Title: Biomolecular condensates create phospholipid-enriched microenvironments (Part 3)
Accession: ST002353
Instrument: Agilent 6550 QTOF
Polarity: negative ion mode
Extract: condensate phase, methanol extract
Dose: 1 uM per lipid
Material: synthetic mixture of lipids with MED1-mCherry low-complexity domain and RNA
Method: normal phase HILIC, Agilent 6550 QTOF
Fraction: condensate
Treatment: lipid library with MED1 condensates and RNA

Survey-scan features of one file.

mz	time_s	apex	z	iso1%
217.083	573	2.4e4	-	-
575.145	574	2.7e4	-	-
207.139	575	2.6e4	-	-
185.057	575	2.5e4	-	-
211.134	575	2.0e4	-	-
344.001	576	3.4e4	-	-
131.035	576	3.0e4	-	-
176.935	576	2.7e4	-	-
199.171	576	2.4e4	-	-
94.981	576	2.3e4	-	-
241.217	577	2.7e4	-	-
252.915	577	2.5e4	-	-
256.236	577	2.4e4	-	-
351.220	577	2.2e4	-	-
641.151	577	1.9e4	-	-
344.040	578	3.3e4	-	-
154.948	578	2.0e4	-	-
127.076	578	1.9e4	-	-
160.025	578	1.9e4	-	-
373.010	579	2.8e4	-	-
284.268	579	2.8e4	-	-
379.252	579	2.3e4	-	-
316.042	579	1.7e4	-	-
247.094	580	3.5e4	-	-
170.082	580	3.5e4	-	-
186.975	580	2.6e4	-	-
171.139	580	2.3e4	-	-
157.123	580	2.2e4	-	-
190.035	580	2.2e4	-	-
132.031	580	2.0e4	-	-
161.021	581	2.5e4	-	-
618.187	583	2.8e4	-	-
917.266	584	3.0e4	-	-
916.275	586	3.2e4	-	-
144.546	586	2.7e4	-	-
350.064	588	3.3e4	-	-
237.048	591	1.9e4	-	-
634.124	592	3.1e4	-	-
635.112	593	3.0e4	-	-
361.002	593	1.5e4	-	-
390.068	594	3.2e4	-	-
404.059	594	1.3e4	-	-
384.077	595	1.9e4	-	-
253.003	595	1.8e4	-	-
186.974	596	2.6e4	-	-
358.022	596	2.6e4	-	-
157.123	596	2.4e4	-	-
171.139	596	1.9e4	-	-
170.992	596	1.5e4	-	-
168.991	596	1.5e4	-	-
447.029	597	3.4e4	-	-
249.024	597	3.0e4	-	-
465.036	597	2.6e4	-	-
94.994	597	2.1e4	-	-
127.076	597	1.9e4	-	-
303.184	597	1.9e4	-	-
118.993	597	1.6e4	-	-
190.015	597	1.6e4	-	-
288.998	598	2.8e4	-	-
316.042	598	1.7e4	-	-
194.989	598	1.6e4	-	-
365.060	598	2.4e4	-	-
132.031	598	1.8e4	-	-
612.207	598	1.8e4	-	-
407.021	598	1.6e4	-	-
387.024	598	1.6e4	-	-
269.139	598	1.5e4	-	-
342.021	598	1.5e4	-	-
173.958	598	1.5e4	-	-
303.317	598	1.3e4	-	-
170.082	600	3.1e4	-	-
174.041	600	3.1e4	-	-
199.170	600	2.2e4	-	-
405.158	600	2.1e4	-	-
347.001	600	2.0e4	-	-
143.108	600	1.8e4	-	-
293.892	600	1.7e4	-	-
373.009	601	2.8e4	-	-
379.251	601	2.2e4	-	-
131.035	602	2.7e4	-	-
190.035	602	2.1e4	-	-
156.003	602	1.6e4	-	-
191.017	602	1.6e4	-	-
236.141	602	1.5e4	-	-
94.981	603	2.2e4	-	-
619.171	603	2.1e4	-	-
138.986	603	2.1e4	-	-
351.220	603	2.1e4	-	-
154.948	603	2.0e4	-	-
211.134	603	1.8e4	-	-
919.229	606	2.4e4	-	-
333.038	608	3.4e4	-	-
156.023	617	3.0e4	-	-
130.944	622	3.7e4	-	-
261.073	622	3.6e4	-	-
1034.991	622	3.5e4	-	-
145.540	622	3.4e4	-	-
262.069	623	3.6e4	-	-
333.039	623	3.2e4	-	-
335.046	623	3.1e4	-	-
